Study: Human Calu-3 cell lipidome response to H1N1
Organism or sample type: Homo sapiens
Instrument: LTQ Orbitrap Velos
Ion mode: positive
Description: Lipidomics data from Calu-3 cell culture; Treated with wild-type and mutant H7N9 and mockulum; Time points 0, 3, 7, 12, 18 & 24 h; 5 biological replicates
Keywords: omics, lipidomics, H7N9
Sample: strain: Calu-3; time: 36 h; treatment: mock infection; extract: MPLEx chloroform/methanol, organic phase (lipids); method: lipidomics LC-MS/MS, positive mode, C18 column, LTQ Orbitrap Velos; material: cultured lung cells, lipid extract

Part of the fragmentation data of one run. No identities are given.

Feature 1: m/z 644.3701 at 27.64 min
Large [15-100%]:
251.8529 / 292.3177 / 383.4260 / 524.4426 / 530.2873 / 539.2627 / 566.5394 / 586.3661 / 588.4219 / 589.1573 / 601.4539 / 617.7720 / 624.1350 / 626.0218 / 626.6842 / 629.3111 / 642.0994
Small [0-15%]:
313.0653 / 376.9560 / 388.2532 / 616.2904 / 634.3867

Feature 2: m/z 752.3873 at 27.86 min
Large [15-100%]:
562.2514 / 752.3870
Small [0-15%]:
184.0730 / 191.1427 / 213.1248 / 245.1144 / 530.2618 / 546.2576 / 548.2722 / 652.2998 / 694.3459 / 695.3154 / 708.3608 / 709.3665

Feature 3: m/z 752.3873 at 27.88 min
Large [15-100%]:
530.2495 / 562.2739
Small [0-15%]:
546.3634 / 653.5278 / 694.5372 / 695.5112 / 696.4111 / 708.4163 / 709.5087 / 710.4075 / 733.6537

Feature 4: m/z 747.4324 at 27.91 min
Large [15-100%]:
183.9712
Small [0-15%]:
184.9514 / 729.1997

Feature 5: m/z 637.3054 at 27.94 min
Large [15-100%]:
393.0858 / 525.1791 / 581.2418 / 637.3034
Small [0-15%]:
337.0234 / 469.1165

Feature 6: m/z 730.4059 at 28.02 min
Large [15-100%]:
468.3755 / 496.3192 / 511.3366 / 524.3211 / 540.4846 / 580.3221 / 645.2217 / 660.5824 / 670.4769 / 674.3552 / 702.3876 / 711.5518 / 712.5951
Small [0-15%]:
266.0986 / 390.9964 / 427.5123 / 469.2238 / 510.3664 / 541.2761 / 646.6205 / 671.3418 / 680.9098

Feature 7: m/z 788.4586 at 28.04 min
Large [15-100%]:
183.9867 / 603.6993 / 729.5441 / 770.4344 / 771.4558
Small [0-15%]:
420.0156 / 522.1421 / 558.2560 / 566.3763 / 605.7070 / 614.6124 / 647.7379 / 652.5389 / 683.3455 / 686.1821 / 690.5282 / 701.2682 / 728.5552 / 744.3708 / 752.4728 / 753.3833 / 758.0095

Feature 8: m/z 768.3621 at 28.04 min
Large [15-100%]:
578.2251 / 768.3602
Small [0-15%]:
146.9819 / 184.0729 / 229.0975 / 261.0880 / 546.2352 / 563.5399 / 585.5249 / 654.2189 / 668.2711 / 670.4750 / 709.5135 / 710.3174 / 711.2909 / 725.3391

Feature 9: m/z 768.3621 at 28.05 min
Large [15-100%]:
546.2583 / 578.2582 / 768.3533
Small [0-15%]:
562.2985 / 564.3191 / 670.5162 / 709.5804 / 710.4976 / 711.3741 / 712.3796 / 725.3624 / 740.5460 / 750.4465 / 753.5026

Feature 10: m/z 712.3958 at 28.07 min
Large [15-100%]:
191.1426
Small [0-15%]:
135.0803 / 149.0959 / 163.1475 / 177.1270 / 184.0724 / 203.1062 / 205.1215 / 232.1325 / 522.2574 / 600.2675 / 684.3998 / 712.3989

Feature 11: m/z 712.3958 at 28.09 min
Large [15-100%]:
656.4332 / 684.3925 / 712.3893
Small [0-15%]:
203.1154 / 473.3959 / 494.4163 / 508.3077 / 520.1858 / 522.3850 / 547.7740 / 558.3815 / 595.1667 / 600.3096 / 628.1285 / 638.6105 / 651.1726 / 653.3276 / 655.6949 / 668.9335 / 694.3634 / 695.3962 / 703.7646

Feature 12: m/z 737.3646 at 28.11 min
Large [15-100%]:
694.3765
Small [0-15%]:
545.3342 / 695.3387 / 718.7294 / 719.6047 / 728.0247

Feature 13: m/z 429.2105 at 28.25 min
Large [15-100%]:
98.9843 / 208.9530 / 429.2100
Small [0-15%]:
149.0448 / 317.0851 / 318.9218 / 341.0177 / 359.0283

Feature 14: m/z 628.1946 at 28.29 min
Large [15-100%]:
135.0519 / 214.0342 / 284.3239 / 294.9912 / 337.2984 / 338.3639 / 341.2895 / 524.1307 / 541.3547 / 543.1653 / 550.1609 / 551.1824 / 552.0763 / 566.6061 / 569.6579 / 571.0573 / 572.3240 / 592.4717 / 602.0710 / 609.4352 / 610.3937 / 626.1769

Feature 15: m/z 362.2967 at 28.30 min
Large [15-100%]:
91.0537 / 92.0580 / 98.0468 / 108.0891 / 119.0848 / 120.0883 / 122.1053 / 125.0187 / 132.0887 / 134.1044 / 190.2267 / 215.2142 / 281.2401 / 283.7535

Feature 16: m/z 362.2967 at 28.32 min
Large [15-100%]:
271.2056 / 295.3255 / 313.2971 / 344.2878 / 345.3059
Small [0-15%]:
131.1268 / 132.0848 / 161.1689 / 168.1547 / 174.1641 / 200.1847 / 203.1541 / 205.1827 / 215.2286 / 216.1721 / 217.2723 / 221.2586 / 223.2662 / 229.1726 / 241.2098 / 257.3041 / 285.2531

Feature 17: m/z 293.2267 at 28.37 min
Large [15-100%]:
181.0571 / 183.1335 / 195.1388 / 197.0888 / 209.0770 / 211.0825 / 223.0842 / 225.1906 / 237.1153 / 251.1541 / 265.2074 / 275.2175
Small [0-15%]:
121.0726 / 141.0461 / 159.1547 / 163.1832 / 167.0712 / 169.1725 / 171.0663 / 173.1439 / 185.2069 / 199.1375

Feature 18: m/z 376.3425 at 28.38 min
Large [15-100%]:
151.1831 / 244.0736 / 265.1953 / 287.9638 / 299.8289 / 320.1507 / 321.0351 / 334.1660 / 357.9906
Small [0-15%]:
185.9320 / 274.9432 / 284.1990 / 314.3232 / 332.0683 / 359.1622

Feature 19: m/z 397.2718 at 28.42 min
Large [15-100%]:
145.0393 / 151.0795 / 152.9760 / 177.1722 / 197.1901 / 213.1978 / 267.0546 / 271.1691 / 282.0090 / 285.3250 / 291.0300 / 302.1919 / 308.1995 / 320.9248 / 323.1393 / 335.3313 / 337.0696 / 341.2375 / 356.0680 / 369.6799 / 379.1492 / 380.4216

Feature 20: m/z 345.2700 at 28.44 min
Large [15-100%]:
261.2664 / 295.2721 / 311.3520 / 313.3686
Small [0-15%]:
121.1256 / 123.1326 / 142.1830 / 160.1226 / 195.1333 / 203.2180 / 228.2235 / 239.1287 / 243.0818 / 259.1902 / 286.7499 / 288.3454 / 294.3106 / 303.3373 / 312.2233 / 315.1168 / 317.3008 / 328.2542

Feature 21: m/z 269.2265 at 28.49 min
Large [15-100%]:
107.0501 / 117.1077 / 147.0494 / 159.1577 / 163.1645 / 171.0542 / 173.1002 / 185.1722 / 199.1505 / 211.0074 / 213.1494 / 227.1953 / 241.2537 / 251.1525
Small [0-15%]:
119.0794 / 131.0917 / 143.1694 / 161.0798 / 186.1531 / 203.1304 / 214.0537 / 233.2155

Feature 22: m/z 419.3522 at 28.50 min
Large [15-100%]:
275.1257 / 383.3217 / 401.3066
Small [0-15%]:
127.0278 / 293.1455 / 345.1544 / 365.3142

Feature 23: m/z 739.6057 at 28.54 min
Large [15-100%]:
184.0730 / 399.2957 / 665.5521
Small [0-15%]:
115.0754 / 121.0930 / 124.0921 / 127.0251 / 146.9823 / 147.8088 / 219.1749 / 221.9204 / 246.0775 / 263.1269 / 343.2715 / 364.7467 / 436.8350 / 444.0907 / 466.4431 / 525.3703 / 549.4712 / 638.0757 / 641.4340

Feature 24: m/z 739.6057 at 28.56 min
Large [15-100%]:
399.3032 / 413.1416 / 503.3378 / 548.4388 / 549.3530 / 630.4648 / 641.6519 / 654.3789 / 679.4655 / 680.5293 / 681.5593 / 696.4410 / 703.3760 / 721.6520 / 722.5371 / 731.0734
Small [0-15%]:
371.1163 / 640.9277 / 659.5237 / 676.1135 / 703.9883 / 709.2378

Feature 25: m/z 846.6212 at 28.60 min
Large [15-100%]:
564.3549 / 606.0919 / 661.7214 / 761.4307 / 787.5907 / 810.8311 / 828.4304 / 846.6313
Small [0-15%]:
184.0003 / 521.4840 / 550.7448 / 562.2183 / 590.3931 / 640.0007 / 663.5175 / 748.0131 / 759.6482 / 773.5350 / 790.5139 / 802.5594 / 803.5034 / 829.0496

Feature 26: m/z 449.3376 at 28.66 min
Large [15-100%]:
242.9627 / 295.2345 / 337.1673 / 393.0805 / 417.1656 / 431.4362
Small [0-15%]:
147.0611 / 225.1596 / 294.2882 / 336.2330 / 349.3158 / 352.3422 / 365.0639 / 389.1912 / 391.1273 / 392.0546 / 403.3055 / 405.2754 / 413.2274 / 432.4050 / 433.3594 / 440.5065

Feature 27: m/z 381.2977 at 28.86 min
Large [15-100%]:
315.2682 / 363.3354
Small [0-15%]:
117.0659 / 149.8401 / 160.9385 / 179.0744 / 200.9872 / 237.0368 / 246.9634 / 253.2296 / 269.1184 / 285.2638 / 297.1849 / 307.1054 / 323.1073 / 325.2876 / 333.3819 / 345.9816 / 351.2191 / 352.9745 / 364.1895 / 366.2678

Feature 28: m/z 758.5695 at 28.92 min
Large [15-100%]:
183.9614 / 280.9890 / 429.0453 / 503.1575 / 740.4879 / 741.4769
Small [0-15%]:
341.1271 / 355.1797 / 504.1100 / 602.5024 / 617.5244 / 698.2771 / 699.4156 / 714.5414 / 722.4552 / 723.5374 / 726.5229

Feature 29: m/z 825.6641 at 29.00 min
Large [15-100%]:
423.3318 / 424.3086 / 425.4359 / 765.5240 / 766.6652 / 807.4586 / 808.4578
Small [0-15%]:
443.3448 / 561.3276 / 573.4524 / 618.5197 / 640.6393 / 679.2725 / 718.9958 / 724.4985 / 725.6674 / 740.3553 / 780.9956 / 781.8422 / 782.9958 / 783.9867 / 798.2595

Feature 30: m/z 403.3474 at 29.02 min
Large [15-100%]:
367.3038 / 384.3048 / 385.3013
Small [0-15%]:
176.0688 / 255.1808 / 272.2570 / 273.2928 / 343.2790 / 357.3315 / 365.3926 / 366.3419 / 383.4184

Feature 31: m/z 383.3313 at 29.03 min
Large [15-100%]:
323.3127 / 325.1684 / 365.3590 / 366.3318
Small [0-15%]:
149.0782 / 156.0455 / 185.1568 / 217.1471 / 239.1552 / 245.1696 / 247.2745 / 253.2032 / 257.3125 / 259.2052 / 271.2247 / 283.2732 / 285.2759 / 327.1900 / 339.8392 / 352.2578 / 354.7941 / 367.2850

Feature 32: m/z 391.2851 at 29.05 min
Large [15-100%]:
113.0637 / 149.0585 / 261.0836 / 279.0856 / 289.1677
Small [0-15%]:
167.0755 / 233.0818 / 251.1829 / 373.3140

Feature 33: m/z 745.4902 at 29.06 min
Large [15-100%]:
184.0771 / 313.2449 / 503.3631 / 521.4065 / 623.4327 / 625.3021 / 685.4531 / 689.6589 / 727.3661
Small [0-15%]:
399.2046 / 463.1788 / 516.3395 / 561.8438 / 607.2162 / 657.3674 / 660.2228 / 671.3304 / 684.6511 / 701.1030 / 726.4408 / 728.4738 / 737.4814

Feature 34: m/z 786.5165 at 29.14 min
Large [15-100%]:
183.9851 / 768.3578
Small [0-15%]:
451.3523 / 503.2314 / 568.4370 / 585.6995 / 586.5798 / 601.6194 / 660.5203 / 683.2241 / 686.5677 / 696.2482 / 697.7491 / 727.6282 / 744.4424 / 769.2969

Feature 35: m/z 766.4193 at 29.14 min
Large [15-100%]:
184.0729 / 668.4730 / 766.4181
Small [0-15%]:
133.0859 / 146.9820 / 151.8813 / 181.8100 / 251.1333 / 268.7369 / 334.1352 / 488.2393 / 503.7010 / 561.5210 / 583.5146 / 642.9958 / 707.4979 / 725.5888

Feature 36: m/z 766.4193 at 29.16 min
Large [15-100%]:
548.3494 / 625.6194 / 667.5295 / 668.5300 / 707.5358 / 747.7949 / 748.6359 / 749.5221
Small [0-15%]:
184.0515 / 423.3871 / 482.1279 / 549.5875 / 666.4414 / 679.2910 / 681.2651 / 689.9175 / 705.3997 / 706.3478 / 708.5681 / 722.5253 / 731.5505 / 735.4858

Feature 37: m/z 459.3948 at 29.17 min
Large [15-100%]:
399.2420 / 400.2299 / 403.1694 / 417.2923 / 441.2825 / 442.3663
Small [0-15%]:
205.1252 / 207.1116 / 239.1247 / 254.1650 / 269.1070 / 289.1078 / 297.0223 / 311.1655 / 329.2979 / 339.3586 / 382.6902 / 401.1477 / 415.1888 / 423.3461 / 429.2926 / 443.3673

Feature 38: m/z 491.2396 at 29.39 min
Large [15-100%]:
224.9785 / 489.2237 / 491.2392
Small [0-15%]:
207.9754 / 208.9836 / 223.9778 / 487.2086

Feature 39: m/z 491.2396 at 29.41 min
Large [15-100%]:
489.2367
Small [0-15%]:
253.3174 / 454.6748 / 472.3350 / 473.1359 / 486.2954 / 487.1842 / 488.1380

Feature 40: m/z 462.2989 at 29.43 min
Large [15-100%]:
137.0007 / 162.0085 / 163.0037 / 178.0272 / 179.0349
Small [0-15%]:
120.9819 / 138.9926

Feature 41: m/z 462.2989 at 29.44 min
Large [15-100%]:
136.9184 / 161.9636 / 177.9108 / 179.0033 / 407.0672
Small [0-15%]:
162.9254 / 402.2841 / 406.2905 / 421.2403 / 444.1674 / 445.2771

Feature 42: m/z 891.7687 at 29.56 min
Large [15-100%]:
491.2892 / 607.2003 / 608.3806 / 793.7914 / 804.5840 / 831.9567 / 832.5974 / 855.3689 / 873.5756 / 874.5317
Small [0-15%]:
631.4074 / 708.6561 / 746.1074 / 771.7079 / 803.5867 / 806.6440 / 833.4933 / 845.6886 / 859.6189 / 866.2697 / 869.5530 / 882.7065

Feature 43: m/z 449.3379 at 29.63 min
Large [15-100%]:
243.0071 / 389.3971 / 407.2132 / 408.3604 / 417.2278 / 431.1953 / 432.2179
Small [0-15%]:
117.0646 / 255.1281 / 335.1411 / 351.2556 / 361.3191 / 365.4381 / 371.3095 / 375.2585 / 390.2540 / 391.3581 / 393.2544 / 406.3650 / 410.9895 / 420.3848 / 433.3051

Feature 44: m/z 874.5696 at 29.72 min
Large [15-100%]:
590.2606 / 689.7728 / 787.6447 / 815.6229 / 856.5662
Small [0-15%]:
184.1212 / 490.3312 / 591.2614 / 656.6137 / 718.0853 / 727.7520 / 733.8895 / 754.6903 / 760.3411 / 776.7354 / 814.4530 / 816.5012 / 829.7292 / 845.1880 / 853.3876 / 857.6552 / 865.7983

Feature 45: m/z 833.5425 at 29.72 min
Large [15-100%]:
184.0730 / 185.0770 / 219.1742
Small [0-15%]:
163.1124 / 362.1722 / 491.2405 / 746.4810

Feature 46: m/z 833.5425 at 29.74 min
Large [15-100%]:
184.0728 / 549.2727 / 657.5851 / 704.4607 / 746.5732 / 774.6949 / 815.3766 / 816.4929
Small [0-15%]:
219.1158 / 464.2844 / 535.3440 / 691.8585 / 733.6533 / 745.4374 / 747.7924 / 769.4989 / 773.4122 / 789.6599 / 790.9257 / 801.5853 / 813.1040 / 825.0287

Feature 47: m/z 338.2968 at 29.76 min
Large [15-100%]:
95.0858 / 130.0489 / 139.9289 / 190.0114 / 303.3004 / 321.3132 / 336.1836

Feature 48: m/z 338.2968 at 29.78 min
Large [15-100%]:
278.2014 / 280.2805 / 296.1732 / 320.1842 / 321.3321
Small [0-15%]:
95.1083 / 139.0704 / 174.0242 / 183.1778 / 196.0596 / 207.1788 / 222.1700 / 247.2634 / 271.2393 / 274.1560 / 277.1450 / 289.3203 / 293.2308 / 294.1180 / 302.2789 / 323.0919 / 325.1294

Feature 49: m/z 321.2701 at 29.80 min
Large [15-100%]:
191.2120 / 208.9078 / 236.2335 / 237.2174 / 271.2579 / 287.2306 / 288.3523 / 289.2585
Small [0-15%]:
193.2081 / 204.2306 / 205.2552 / 207.2133 / 210.9305 / 222.2068 / 224.1864 / 238.1999 / 247.2423 / 251.2390 / 261.1335 / 269.2686 / 303.1688 / 306.2607

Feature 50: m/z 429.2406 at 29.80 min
Large [15-100%]:
98.9842 / 208.9528
Small [0-15%]:
318.9219 / 341.0177 / 359.0281 / 387.2894

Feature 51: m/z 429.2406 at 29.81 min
Large [15-100%]:
318.8349 / 411.2133 / 429.2409
Small [0-15%]:
208.8799 / 319.9247 / 340.9486 / 369.3327

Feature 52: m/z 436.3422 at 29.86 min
Large [15-100%]:
98.9843 / 124.9997 / 149.0233 / 184.0729
Small [0-15%]:
111.9656 / 121.8801 / 142.8730 / 212.9452 / 253.1449 / 334.3194 / 359.7214

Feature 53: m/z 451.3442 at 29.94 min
Large [15-100%]:
244.9600 / 321.1869 / 363.3835 / 391.2375 / 392.1339 / 395.2065 / 405.2594 / 407.1977 / 408.1124 / 421.3725 / 422.3393 / 433.3352 / 434.2578 / 435.2740
Small [0-15%]:
213.0646 / 253.2680 / 296.1190 / 345.3434 / 381.8178 / 393.0782 / 409.1928 / 410.2525

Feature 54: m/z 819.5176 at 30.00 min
Large [15-100%]:
507.1679 / 534.9944 / 564.4568 / 590.4098 / 667.4630 / 673.7791 / 695.6405 / 721.7385 / 738.9978 / 760.5853 / 761.7963 / 775.9896 / 790.2054 / 797.3047 / 801.3553
Small [0-15%]:
446.2174 / 513.1718 / 527.1244 / 739.7015 / 777.7140 / 783.8845 / 810.0319

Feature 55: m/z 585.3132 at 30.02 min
Large [15-100%]:
461.4053 / 566.6658 / 567.3840
Small [0-15%]:
300.7557 / 313.2212 / 392.4295 / 439.4030 / 491.0915 / 493.4609 / 497.3528 / 498.3188 / 523.3849 / 524.3024 / 525.4361 / 526.3928 / 537.6092 / 540.8372 / 541.5246 / 542.6037 / 549.6205 / 568.3391 / 576.2122

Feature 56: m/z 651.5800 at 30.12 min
Large [15-100%]:
307.2475 / 325.2582 / 343.2690 / 361.2795 / 367.2797 / 385.2907 / 403.3012
Small [0-15%]:
184.0728 / 308.9304 / 326.2602 / 344.2719 / 384.2941

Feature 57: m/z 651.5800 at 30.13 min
Large [15-100%]:
367.2361 / 591.5167
Small [0-15%]:
255.2964 / 366.2701 / 369.2180 / 385.4104 / 528.5021 / 573.5507 / 592.4202 / 593.5326 / 606.0011 / 607.1310 / 609.5872 / 633.1616 / 640.5452

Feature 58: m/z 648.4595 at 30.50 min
Large [15-100%]:
183.9639 / 630.4658 / 648.4503
Small [0-15%]:
180.1638 / 364.0939 / 430.3840 / 500.9552 / 511.1082 / 521.3082 / 543.2059 / 561.3791 / 563.3549 / 564.3082 / 573.2564 / 581.3370 / 587.9357 / 589.3457 / 590.5266 / 605.3012 / 606.2866 / 617.8601 / 631.6449

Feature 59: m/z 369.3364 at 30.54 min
Large [15-100%]:
85.0710 / 135.0300 / 203.1395 / 243.1521 / 267.2133 / 281.0550 / 285.2733 / 309.2041 / 327.0730 / 339.3469 / 351.2351
Small [0-15%]:
147.1203 / 161.1702 / 175.1483 / 247.2197 / 257.2082 / 259.2497 / 271.2719 / 273.2749 / 287.0914 / 310.3128 / 313.2806

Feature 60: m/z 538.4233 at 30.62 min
Large [15-100%]:
477.2385 / 477.9349 / 478.9297 / 505.1437 / 520.4981 / 521.2136 / 538.4161
Small [0-15%]:
167.9778 / 281.0688 / 283.1308 / 419.8334 / 479.8681 / 494.9527
